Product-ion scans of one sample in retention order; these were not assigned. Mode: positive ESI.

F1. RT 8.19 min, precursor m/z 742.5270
peak_mz    Abund
=====================
89.0618    0.14
131.0892   0.17
159.1160   0.19
161.1276   0.13
173.1296   0.26
254.2520   1.00
277.2327   0.25
370.2828   0.19
374.2971   0.73
381.2909   0.29
381.3322   0.10
382.3079   0.39
427.3235   0.31
689.4069   0.53

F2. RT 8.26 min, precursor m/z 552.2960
peak_mz    Abund
=====================
105.0670   0.24
107.0509   0.37
121.0698   0.24
133.0641   0.62
145.0650   0.56
147.0801   0.46
163.0769   1.00
181.0849   0.23
189.0888   0.23
249.0942   0.27
254.2444   0.23
295.1389   0.32
307.1394   0.22
325.1439   0.21

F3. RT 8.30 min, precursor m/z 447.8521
peak_mz    Abund
=====================
81.0696    0.07
95.0849    0.08
109.1028   0.09
142.9886   0.09
157.0033   0.09
168.0401   0.06
170.0112   0.13
184.0251   0.14
195.0394   0.11
302.2414   0.06
303.2262   0.06
337.1893   1.00
338.1942   0.16
413.2964   0.07

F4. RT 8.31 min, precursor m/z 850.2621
peak_mz    Abund
=====================
133.0660   0.03
291.2485   0.11
291.7530   0.19
430.8806   0.37
431.3751   0.41
431.8762   0.09
570.4982   0.12
570.5126   0.21
571.0078   1.00
571.0314   0.04
571.4741   0.04
571.5123   0.39

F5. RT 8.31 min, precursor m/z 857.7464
peak_mz    Abund
=====================
115.1350   0.03
291.7424   0.07
299.2359   1.00
299.7417   0.16
302.2502   0.08
431.3772   0.09
438.8586   0.71
439.3602   0.18
439.3784   0.15
570.9880   0.21
578.3784   0.25
578.4915   0.70
578.9741   0.04
579.0031   0.07

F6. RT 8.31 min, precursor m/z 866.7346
peak_mz    Abund
=====================
109.1024   0.07
177.1296   0.09
262.2291   0.09
280.2607   0.13
299.2376   0.30
336.1820   0.31
337.1920   1.00
438.8711   0.16
447.8470   0.43
448.3519   0.25
578.4797   0.07
586.9764   0.07
587.4730   0.53
587.9819   0.22

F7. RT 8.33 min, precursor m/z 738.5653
peak_mz    Abund
=====================
127.0760   0.02
133.1017   0.01
149.1338   0.04
191.1059   0.03
219.2152   0.03
227.1401   0.02
267.1240   0.06
315.2310   1.00
323.1860   0.07
333.2430   0.13
415.1978   0.01
458.3197   0.01
459.3059   0.37
471.2227   0.04

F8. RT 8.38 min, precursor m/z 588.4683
peak_mz    Abund
=====================
95.0834    0.12
111.0813   0.03
114.0901   0.09
121.0975   0.07
170.0118   0.08
181.0840   0.11
184.0200   0.08
280.2596   0.07
302.2414   0.78
302.2527   1.00
338.2005   0.38
339.1922   0.50
553.3817   0.20
570.4484   0.15

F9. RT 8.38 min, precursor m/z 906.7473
peak_mz    Abund
=====================
302.2310   0.11
348.2370   0.79
349.2297   0.03
581.4786   0.03
627.4916   1.00
628.4952   0.02
906.7548   0.09

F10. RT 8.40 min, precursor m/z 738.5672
peak_mz    Abund
=====================
95.0856    0.03
149.1322   0.05
163.1438   0.03
191.1030   0.05
245.1511   0.04
281.2704   0.07
302.2399   0.24
302.2625   0.12
315.2301   1.00
315.2581   0.03
333.2408   0.59
413.3425   0.03
459.3041   0.37
738.5782   0.16

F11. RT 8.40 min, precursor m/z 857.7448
peak_mz    Abund
=====================
299.2346   1.00
299.7378   0.21
299.7508   0.05
315.2306   0.09
438.8614   0.82
439.3507   0.05
439.3686   0.06
578.2327   0.04
578.4916   0.51
578.9941   0.17
579.0158   0.06
579.2775   0.06
718.6200   0.09
804.5559   0.07

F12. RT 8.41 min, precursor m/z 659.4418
peak_mz    Abund
=====================
193.1429   0.16
222.1430   0.12
263.2386   0.07
281.2658   0.07
333.1863   0.13
334.1807   1.00
334.2707   0.06
352.2020   0.07
362.1822   0.22
380.1889   0.76
380.2725   0.07
380.2921   0.14
624.4409   0.29
659.4484   0.26

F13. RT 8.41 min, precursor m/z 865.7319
peak_mz    Abund
=====================
306.7256   0.23
307.2225   1.00
307.7237   0.26
334.1777   0.10
337.1982   0.10
446.8493   0.38
447.3439   0.06
549.3741   0.06
586.3171   0.16
586.4613   0.09
586.4876   0.39
586.9836   0.26
830.6185   0.10
847.6020   0.11

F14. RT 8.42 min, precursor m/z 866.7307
peak_mz    Abund
=====================
262.2295   0.10
263.1652   0.09
307.2247   0.09
307.7216   0.11
336.1848   0.15
337.1887   1.00
338.1963   0.12
447.3551   0.10
447.8525   0.51
448.3483   0.09
531.2891   0.08
587.4748   0.41
587.5037   0.12
587.9799   0.18

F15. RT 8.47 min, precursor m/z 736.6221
peak_mz    Abund
=====================
163.1473   0.16
191.1839   0.22
203.1858   0.11
235.1649   0.18
245.2242   0.26
256.2624   0.43
263.2369   0.62
280.2625   1.00
411.3650   0.38
421.3347   0.20
439.3359   0.09
457.2852   0.25
457.3843   0.11
719.5172   0.33

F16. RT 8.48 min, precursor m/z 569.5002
peak_mz    Abund
=====================
244.1049   0.03
290.2461   0.28
302.2445   1.00
516.3716   0.07

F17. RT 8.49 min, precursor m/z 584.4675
peak_mz    Abund
=====================
89.0597    0.29
133.0856   0.37
177.1111   0.14
302.2468   0.25
303.2473   1.00
304.2511   0.76
305.2561   0.20
305.2762   0.07
325.2460   0.06
327.2034   0.06
371.2277   0.54
531.3928   0.10
549.3901   0.32
584.4752   0.99

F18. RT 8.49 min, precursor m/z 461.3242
peak_mz    Abund
=====================
83.0865    0.09
91.0570    0.14
95.0848    0.18
183.1047   0.12
187.1489   0.08
291.7450   0.13
301.2064   0.12
317.2472   1.00
409.3203   0.10
417.2999   0.25
427.3526   0.08
443.3062   0.18
443.3359   0.12
461.3229   0.53

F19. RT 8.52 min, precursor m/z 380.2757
peak_mz    Abund
=====================
81.0194    0.30
94.0263    0.34
95.0840    0.10
100.1147   0.33
113.9628   0.11
136.0674   0.18
168.0090   0.13
193.1470   0.34
222.1442   0.57
280.2638   0.17
330.1526   0.15
332.1662   0.11
334.1830   1.00
363.3268   0.24

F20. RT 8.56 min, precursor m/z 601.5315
peak_mz    Abund
=====================
109.1039   0.07
121.1084   0.04
133.1004   0.04
137.0948   0.04
149.1388   0.03
221.1504   0.04
263.2417   0.06
279.2331   0.03
280.2599   0.06
305.2469   1.00
322.2724   0.88
339.2819   0.03
566.4427   0.15
583.4789   0.07

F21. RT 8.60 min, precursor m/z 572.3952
peak_mz    Abund
=====================
105.0695   0.03
135.1175   0.04
173.1492   0.02
177.1156   0.05
210.1494   1.00
223.1991   0.11
251.1938   0.02
251.2013   0.03
269.2152   0.06
456.2928   0.11
519.3980   0.04
537.3836   0.05
555.3749   0.08
572.3875   0.03

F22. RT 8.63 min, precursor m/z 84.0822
peak_mz    Abund
=====================
41.0414    0.27
41.9099    0.05
42.0365    1.00
43.0569    0.17
53.0034    0.03
57.9353    0.07
68.0461    0.02

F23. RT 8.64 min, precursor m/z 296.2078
peak_mz    Abund
=====================
45.0389    0.55
55.0577    0.19
67.0582    0.07
73.0303    0.67
73.0418    0.11
89.0620    1.00
101.0989   0.26
131.0860   0.15
133.0671   0.10
133.0857   0.35
151.0957   0.21
169.1193   0.17
195.1291   0.06
251.1951   0.28

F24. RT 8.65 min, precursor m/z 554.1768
peak_mz    Abund
=====================
73.0479    0.11
147.0663   0.01
164.0738   0.01
207.0318   0.20
223.0644   0.37
265.0231   0.02
266.9982   0.41
281.0497   0.44
297.0825   0.08
339.0304   0.02
341.0168   0.05
355.0692   1.00
371.1025   0.59
445.1229   0.05

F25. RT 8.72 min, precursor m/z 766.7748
peak_mz    Abund
=====================
256.2641   1.00
257.2674   0.12
258.2710   0.09
339.2935   0.02
511.5214   0.17

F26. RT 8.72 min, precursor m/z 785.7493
peak_mz    Abund
=====================
256.2606   0.87
275.2387   0.36
275.7356   0.06
402.8632   0.98
402.8900   0.02
403.3669   0.42
530.2823   0.08
530.3425   0.02
530.4929   1.00
530.9933   0.48
767.5012   0.05

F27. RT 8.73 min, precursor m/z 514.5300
peak_mz    Abund
=====================
88.0760    0.02
89.0802    0.01
102.0918   0.02
256.2622   0.12
257.2658   0.63
258.2682   1.00
259.2704   0.35

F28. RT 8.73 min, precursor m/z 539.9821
peak_mz    Abund
=====================
89.0600    0.15
133.0855   0.19
256.2635   0.81
257.2678   1.00
258.2716   0.63
259.2751   0.17
283.2830   0.14
284.2849   0.23
285.2914   0.11
327.2054   0.16
412.3538   0.20
522.3871   0.08
523.4170   0.24
539.9755   0.12

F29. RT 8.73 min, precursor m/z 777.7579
peak_mz    Abund
=====================
256.2719   0.04
257.2693   0.02
267.2481   0.03
285.2672   0.02
342.3115   0.05
394.8772   0.37
394.9022   0.02
395.3736   0.12
403.8793   0.19
404.3886   0.03
455.3276   0.02
522.4227   0.03
522.5027   1.00
523.0017   0.52

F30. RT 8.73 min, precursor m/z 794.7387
peak_mz    Abund
=====================
256.2649   0.53
257.2655   0.11
403.8749   0.10
410.8538   0.11
411.3539   0.14
411.8510   0.38
412.3565   0.12
420.8552   0.13
538.9721   0.08
539.3804   0.09
539.4798   1.00
539.9835   0.35
567.4417   0.57
568.4506   0.08

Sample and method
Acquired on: TripleTOF 5600
Run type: pooled QC
Method: positive mode, TripleTOF 5600
Data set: Nitrogen deposition soil samples
Accession: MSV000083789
